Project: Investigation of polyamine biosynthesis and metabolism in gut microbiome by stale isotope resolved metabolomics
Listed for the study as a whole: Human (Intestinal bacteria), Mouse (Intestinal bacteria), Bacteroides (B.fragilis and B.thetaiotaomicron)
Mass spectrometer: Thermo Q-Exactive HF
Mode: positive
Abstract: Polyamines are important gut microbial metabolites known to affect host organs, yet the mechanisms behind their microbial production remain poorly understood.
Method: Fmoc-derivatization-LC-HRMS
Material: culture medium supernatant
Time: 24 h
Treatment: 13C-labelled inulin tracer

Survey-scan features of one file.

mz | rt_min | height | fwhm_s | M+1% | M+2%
113.9638 | 17.15 | 1.4e6 | 10 | - | -
114.0915 | 17.16 | 3.0e6 | 9 | - | -
120.0237 | 17.16 | 2.7e6 | 7 | 7 | -
101.0964 | 17.16 | 1.4e6 | 3 | - | -
176.0132 | 17.18 | 7.5e5 | 181 | - | -
91.0394 | 17.18 | 1.6e6 | 4 | - | -
81.0704 | 17.19 | 2.2e6 | 4 | - | -
79.0548 | 17.19 | 1.7e6 | 5 | - | -
136.0214 | 17.20 | 1.9e6 | 7 | - | -
80.0500 | 17.20 | 1.1e6 | 4 | - | -
98.5124 | 17.21 | 1.9e6 | 2 | - | -
102.0916 | 17.21 | 7.6e5 | 37 | 5 | -
85.0653 | 17.21 | 8.4e5 | 5 | - | -
106.9922 | 17.23 | 1.0e6 | 3 | - | -
130.1994 | 17.23 | 6.3e5 | 2 | - | -
128.9508 | 17.23 | 1.2e6 | 9 | - | -
131.1647 | 17.24 | 5.6e5 | 4 | - | -
91.0394 | 17.25 | 1.8e6 | 3 | - | -
130.1648 | 17.25 | 1.4e6 | 1 | - | -
130.1192 | 17.25 | 6.7e5 | 2 | 11 | -
139.1115 | 17.26 | 1.4e6 | 3 | - | -
104.0497 | 17.26 | 3.3e6 | 3 | - | -
113.9638 | 17.26 | 3.0e6 | 5 | - | -
79.0548 | 17.26 | 1.6e6 | 1 | - | -
85.0653 | 17.27 | 8.3e5 | 2 | - | -
129.1274 | 17.27 | 8.3e5 | 46 | - | -
99.5125 | 17.27 | 6.2e5 | 7 | - | -
81.0704 | 17.27 | 2.2e6 | 4 | - | -
106.9921 | 17.27 | 9.5e5 | 2 | - | -
101.0964 | 17.28 | 1.4e6 | 2 | - | -
150.0265 | 17.28 | 9.7e5 | 5 | - | -
141.9584 | 17.29 | 1.1e6 | 5 | - | -
91.0394 | 17.30 | 1.6e6 | 3 | - | -
130.1641 | 17.30 | 1.5e6 | 46 | - | -
101.0964 | 17.30 | 1.4e6 | 1 | - | -
114.0915 | 17.31 | 2.7e6 | 20 | - | -
130.1998 | 17.31 | 5.0e5 | 1 | - | -
79.0548 | 17.32 | 1.9e6 | 7 | - | -
91.0394 | 17.33 | 1.7e6 | 2 | - | -
101.0964 | 17.33 | 1.5e6 | 4 | - | -
85.0653 | 17.33 | 8.7e5 | 4 | - | -
88.1125 | 17.33 | 1.5e6 | 1 | 8 | -
115.1118 | 17.33 | 1.1e6 | 4 | - | -
102.1280 | 17.34 | 2.6e6 | 3 | - | -
120.0237 | 17.34 | 2.1e6 | 7 | 10 | -
130.9662 | 17.34 | 1.2e6 | 10 | - | -
81.0704 | 17.34 | 2.1e6 | 4 | - | -
136.0214 | 17.34 | 1.8e6 | 3 | - | -
89.0601 | 17.35 | 3.3e6 | 9 | - | -
88.1125 | 17.35 | 1.6e6 | 19 | 8 | -
139.1115 | 17.35 | 1.3e6 | 2 | - | -
130.1195 | 17.35 | 5.4e5 | 3 | - | -
91.0394 | 17.35 | 1.6e6 | 3 | - | -
116.0527 | 17.35 | 1.5e6 | 14 | - | -
136.0213 | 17.37 | 1.7e6 | 3 | - | -
85.0653 | 17.37 | 8.7e5 | 3 | 11 | -
130.1988 | 17.37 | 5.3e5 | 5 | - | -
131.1560 | 17.38 | 7.7e5 | 15 | - | -
130.1225 | 17.38 | 5.0e5 | 16 | - | -
81.0704 | 17.38 | 2.0e6 | 1 | - | -
141.9584 | 17.39 | 2.0e6 | 7 | - | -
130.0080 | 17.39 | 1.5e6 | 5 | - | -
109.1014 | 17.39 | 5.7e5 | 62 | - | -
148.9768 | 17.40 | 7.0e5 | 14 | - | -
120.0236 | 17.41 | 1.8e6 | 1 | - | -
130.1546 | 17.41 | 1.7e6 | 10 | - | -
88.0761 | 17.41 | 5.5e5 | 33 | - | -
81.0704 | 17.41 | 2.1e6 | 2 | - | -
80.0500 | 17.45 | 1.0e6 | 4 | - | -
102.1280 | 17.45 | 2.4e6 | 4 | - | -
115.1119 | 17.46 | 1.1e6 | 19 | - | -
150.0265 | 17.46 | 1.1e6 | 32 | - | -
145.1221 | 17.46 | 5.2e5 | 211 | - | -
136.0214 | 17.47 | 1.9e6 | 5 | - | -
130.9662 | 17.47 | 1.7e6 | 4 | - | -
181.0645 | 17.47 | 5.9e5 | 202 | - | -
111.1170 | 17.48 | 5.3e5 | 49 | - | -
101.0964 | 17.49 | 1.5e6 | 9 | - | -
139.1116 | 17.49 | 1.4e6 | 8 | - | -
143.0394 | 17.49 | 1.1e6 | 41 | - | -
120.0237 | 17.50 | 2.0e6 | 5 | 10 | -
130.1187 | 17.50 | 4.9e5 | 2 | - | -
154.9900 | 17.50 | 4.9e5 | 30 | - | -
130.0080 | 17.50 | 1.6e6 | 10 | - | -
121.1012 | 17.51 | 7.4e5 | 47 | - | -
79.0548 | 17.51 | 1.9e6 | 4 | - | -
91.0394 | 17.51 | 1.8e6 | 2 | - | -
89.0601 | 17.52 | 3.3e6 | 3 | - | -
81.0704 | 17.52 | 2.3e6 | 12 | - | -
139.1116 | 17.52 | 1.4e6 | 3 | - | -
136.0214 | 17.53 | 1.8e6 | 5 | - | -
91.0394 | 17.55 | 1.8e6 | 8 | - | -
116.0527 | 17.55 | 1.5e6 | 5 | 3 | -
102.1280 | 17.55 | 2.2e6 | 5 | - | -
106.9922 | 17.56 | 8.9e5 | 7 | - | -
129.1274 | 17.56 | 7.9e5 | 21 | - | -
85.0653 | 17.57 | 9.7e5 | 15 | - | -
95.0859 | 17.57 | 5.7e5 | 8 | - | -
120.0236 | 17.57 | 1.6e6 | 2 | - | -
139.1115 | 17.57 | 1.4e6 | 3 | - | -
148.9768 | 17.57 | 8.5e5 | 4 | - | -
131.1560 | 17.57 | 6.2e5 | 6 | - | -
130.9662 | 17.58 | 1.8e6 | 4 | - | -
130.1543 | 17.58 | 1.2e6 | 10 | - | -
137.1322 | 17.58 | 9.6e5 | 25 | - | -
130.1223 | 17.58 | 5.2e5 | 5 | - | -
113.0962 | 17.59 | 5.9e5 | 50 | - | -
135.1166 | 17.59 | 1.2e6 | 65 | - | -
130.1548 | 17.59 | 1.1e6 | 4 | - | -
87.0445 | 17.59 | 5.8e5 | 28 | - | -
102.1280 | 17.60 | 2.0e6 | 2 | - | -
149.0447 | 17.60 | 5.9e5 | 8 | - | -
139.1115 | 17.61 | 1.4e6 | 2 | - | -
101.0964 | 17.61 | 1.6e6 | 1 | - | -
130.0080 | 17.62 | 1.4e6 | 3 | 6 | -
99.5126 | 17.62 | 5.0e5 | 3 | - | -
141.9584 | 17.62 | 2.8e6 | 14 | - | -
102.1280 | 17.62 | 2.0e6 | 5 | - | -
130.9662 | 17.62 | 1.8e6 | 4 | 4 | -
87.0809 | 17.62 | 9.5e5 | 68 | - | -
148.9768 | 17.65 | 7.8e5 | 4 | - | -
101.0964 | 17.67 | 1.6e6 | 2 | - | -
131.1567 | 17.67 | 4.8e5 | 2 | - | -
80.0500 | 17.67 | 1.1e6 | 9 | - | -
130.1541 | 17.67 | 1.1e6 | 6 | - | -
97.5147 | 17.68 | 5.5e5 | 14 | - | -
141.9585 | 17.69 | 2.8e6 | 9 | - | -
120.0237 | 17.69 | 1.6e6 | 14 | - | -
250.9721 | 17.69 | 9.2e5 | 54 | - | -
149.0448 | 17.70 | 5.5e5 | 3 | - | -
130.1227 | 17.70 | 5.0e5 | 10 | - | -
131.9740 | 17.70 | 1.1e6 | 48 | - | -
148.9768 | 17.70 | 9.4e5 | 7 | - | -
101.0964 | 17.71 | 1.6e6 | 3 | - | -
81.0704 | 17.71 | 2.3e6 | 10 | - | -
79.0548 | 17.71 | 1.9e6 | 2 | - | -
139.1116 | 17.72 | 1.4e6 | 2 | - | -
149.0447 | 17.72 | 6.5e5 | 2 | - | -
87.0445 | 17.73 | 5.6e5 | 3 | - | -
137.1323 | 17.73 | 1.0e6 | 5 | - | -
87.0809 | 17.73 | 9.1e5 | 13 | - | -
136.0214 | 17.74 | 1.8e6 | 12 | - | -
85.0653 | 17.74 | 8.6e5 | 4 | - | -
130.1543 | 17.75 | 1.1e6 | 10 | - | -
79.0548 | 17.76 | 1.8e6 | 3 | - | -
91.0394 | 17.77 | 1.8e6 | 7 | - | -
101.0964 | 17.77 | 1.6e6 | 3 | - | -
116.0528 | 17.77 | 1.6e6 | 14 | - | -
129.1274 | 17.77 | 8.5e5 | 10 | - | -
149.0447 | 17.77 | 5.7e5 | 3 | - | -
159.9689 | 17.77 | 1.3e6 | 49 | - | -
87.0045 | 17.77 | 6.4e5 | 26 | - | -
88.0761 | 17.79 | 5.2e5 | 15 | - | -
139.1116 | 17.80 | 1.5e6 | 8 | - | -
130.0080 | 17.80 | 1.4e6 | 9 | - | -
87.0445 | 17.80 | 6.4e5 | 25 | - | -
141.9585 | 17.81 | 2.8e6 | 14 | - | -
136.0214 | 17.81 | 1.7e6 | 5 | - | -
79.0548 | 17.81 | 1.7e6 | 1 | - | -
101.0964 | 17.81 | 1.6e6 | 8 | - | -
176.9717 | 17.81 | 6.6e5 | 78 | - | -
135.1167 | 17.82 | 1.3e6 | 16 | - | -
80.0501 | 17.83 | 9.9e5 | 3 | 10 | -
130.1545 | 17.83 | 9.7e5 | 10 | - | -
113.0963 | 17.84 | 5.5e5 | 45 | 12 | -
106.9922 | 17.85 | 8.8e5 | 10 | - | -
115.1119 | 17.86 | 1.2e6 | 19 | - | -
158.9611 | 17.87 | 3.2e6 | 104 | 4 | -
79.0548 | 17.87 | 1.9e6 | 10 | - | -
95.0859 | 17.87 | 6.4e5 | 25 | 12 | -
80.0500 | 17.89 | 1.1e6 | 2 | - | -
136.0214 | 17.89 | 1.8e6 | 4 | - | -
130.1542 | 17.89 | 1.1e6 | 7 | - | -
149.0447 | 17.89 | 5.6e5 | 3 | - | -
99.5126 | 17.89 | 4.9e5 | 15 | - | -
91.0394 | 17.90 | 1.8e6 | 4 | - | -
131.1566 | 17.90 | 5.1e5 | 2 | - | -
102.1280 | 17.91 | 1.9e6 | 7 | - | -
148.9768 | 17.91 | 8.6e5 | 4 | - | -
136.0214 | 17.92 | 1.7e6 | 8 | - | -
130.9662 | 17.93 | 2.1e6 | 5 | - | -
120.0237 | 17.93 | 1.5e6 | 8 | - | -
81.0704 | 17.94 | 2.2e6 | 3 | - | -
91.0394 | 17.94 | 1.8e6 | 4 | - | -
130.0080 | 17.94 | 1.3e6 | 15 | - | -
97.0651 | 17.95 | 5.0e5 | 53 | - | -
101.0964 | 17.95 | 1.5e6 | 6 | - | -
148.9768 | 17.95 | 9.1e5 | 11 | - | -
139.1116 | 17.96 | 1.4e6 | 8 | - | -
79.0548 | 17.97 | 1.9e6 | 3 | - | -
150.0265 | 17.97 | 9.6e5 | 18 | - | -
106.9922 | 17.97 | 9.4e5 | 22 | - | -
130.1543 | 17.99 | 9.6e5 | 10 | - | -
80.0500 | 17.99 | 1.1e6 | 10 | - | -
121.1013 | 18.02 | 8.4e5 | 22 | - | -
83.0860 | 18.02 | 8.0e5 | 43 | - | -
81.0704 | 18.02 | 2.4e6 | 6 | - | -
79.0548 | 18.02 | 1.9e6 | 7 | - | -
91.0394 | 18.02 | 1.8e6 | 4 | - | -
101.0964 | 18.02 | 1.7e6 | 3 | 9 | -
